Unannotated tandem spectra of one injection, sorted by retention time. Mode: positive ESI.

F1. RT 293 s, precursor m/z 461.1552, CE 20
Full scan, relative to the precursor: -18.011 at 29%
strong (>30%): 299.138 446.293 443.145 130.050 461.155
medium (5-30%): 428.285

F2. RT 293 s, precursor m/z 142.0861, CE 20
strong (>30%): 86.060

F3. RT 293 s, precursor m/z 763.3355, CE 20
strong (>30%): 475.174 761.302 299.139 476.175
medium (5-30%): 477.185 315.134 760.296 300.144 313.155 89.059

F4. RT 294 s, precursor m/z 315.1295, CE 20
strong (>30%): 103.039 313.154 89.060 315.131 297.153 255.116 87.044 91.055

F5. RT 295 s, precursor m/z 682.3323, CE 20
strong (>30%): 153.067
medium (5-30%): 663.454 414.304 154.069 89.060 664.457

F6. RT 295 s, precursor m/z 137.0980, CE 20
strong (>30%): 92.048

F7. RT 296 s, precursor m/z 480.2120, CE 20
strong (>30%): 478.199 480.208 299.140 412.289
medium (5-30%): 466.321 450.204 460.188

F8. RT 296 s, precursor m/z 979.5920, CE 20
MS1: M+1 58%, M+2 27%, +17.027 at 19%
strong (>30%): 432.312 450.323 899.635 414.301 979.593 900.632 451.326 433.316
medium (5-30%): 415.306 901.650

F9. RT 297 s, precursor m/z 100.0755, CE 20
strong (>30%): 100.075

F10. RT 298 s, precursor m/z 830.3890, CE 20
strong (>30%): 301.118
medium (5-30%): 302.120

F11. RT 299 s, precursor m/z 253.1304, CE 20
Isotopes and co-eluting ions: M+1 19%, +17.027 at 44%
strong (>30%): 103.039

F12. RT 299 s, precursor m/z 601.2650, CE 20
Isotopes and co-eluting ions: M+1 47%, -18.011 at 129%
strong (>30%): 299.138 153.067 601.268
medium (5-30%): 300.144 303.134 301.119 599.248 313.156 301.152 285.124

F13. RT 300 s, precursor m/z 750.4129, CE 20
strong (>30%): 301.118
medium (5-30%): 302.121 299.140 461.194
weak (<5%): 462.197

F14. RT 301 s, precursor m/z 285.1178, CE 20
strong (>30%): 225.079

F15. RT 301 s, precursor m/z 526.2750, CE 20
strong (>30%): 463.234 287.199 464.234

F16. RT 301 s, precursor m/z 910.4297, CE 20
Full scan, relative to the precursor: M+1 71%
strong (>30%): 761.306 414.301

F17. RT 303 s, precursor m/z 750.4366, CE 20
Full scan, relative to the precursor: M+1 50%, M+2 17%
strong (>30%): 301.119
medium (5-30%): 302.121 299.139 750.433
weak (<5%): 461.195

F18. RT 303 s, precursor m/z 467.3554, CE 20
strong (>30%): 414.301 432.311
medium (5-30%): 415.302 450.322 433.315 339.268 451.324 76.039 416.307 158.082

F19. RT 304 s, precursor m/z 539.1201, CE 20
strong (>30%): 539.113

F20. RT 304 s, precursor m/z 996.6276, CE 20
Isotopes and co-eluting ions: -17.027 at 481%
strong (>30%): 979.594 450.321 432.312 547.310 900.640 301.116

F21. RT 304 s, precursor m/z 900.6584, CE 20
strong (>30%): 432.313 450.323 414.301
medium (5-30%): 433.316 374.151 451.325 415.304 601.264

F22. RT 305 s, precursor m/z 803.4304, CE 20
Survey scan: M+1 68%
strong (>30%): 414.303 432.312 351.155 415.301 133.087 147.102

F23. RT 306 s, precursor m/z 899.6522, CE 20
strong (>30%): 432.311 450.322 414.300
medium (5-30%): 433.315 451.325 415.304 374.151 434.318 299.136 89.060

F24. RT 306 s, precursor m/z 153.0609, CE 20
strong (>30%): 136.040 92.050 108.045
medium (5-30%): 110.060 80.049 137.044

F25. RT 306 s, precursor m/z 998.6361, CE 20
strong (>30%): 450.322 979.597 432.308 980.590 899.633

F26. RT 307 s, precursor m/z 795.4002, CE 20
strong (>30%): 414.300 89.060

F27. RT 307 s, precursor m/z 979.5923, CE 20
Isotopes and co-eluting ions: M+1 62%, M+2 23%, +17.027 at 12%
strong (>30%): 432.312 450.322 899.634 414.300 979.594 900.638 451.324
medium (5-30%): 433.314 901.648 415.304

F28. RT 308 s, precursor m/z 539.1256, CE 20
strong (>30%): 539.113

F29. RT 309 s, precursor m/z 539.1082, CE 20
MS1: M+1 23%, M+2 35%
strong (>30%): 539.112

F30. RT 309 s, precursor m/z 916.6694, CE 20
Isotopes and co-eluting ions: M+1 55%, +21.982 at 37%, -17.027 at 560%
strong (>30%): 450.320 899.635 467.346 432.310 451.326 900.653
medium (5-30%): 900.621 414.299

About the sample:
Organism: Homo sapiens
Instrument: Bruker Impact II QqTOF
Preparation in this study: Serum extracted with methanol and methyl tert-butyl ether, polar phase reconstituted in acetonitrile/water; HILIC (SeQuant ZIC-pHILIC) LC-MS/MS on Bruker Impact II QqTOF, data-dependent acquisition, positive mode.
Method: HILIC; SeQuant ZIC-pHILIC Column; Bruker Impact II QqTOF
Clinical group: decompensated NAFLD-related cirrhosis
Material: serum
Run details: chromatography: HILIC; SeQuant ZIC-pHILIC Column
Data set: Cirrhosis-related metabolomics study
Accession: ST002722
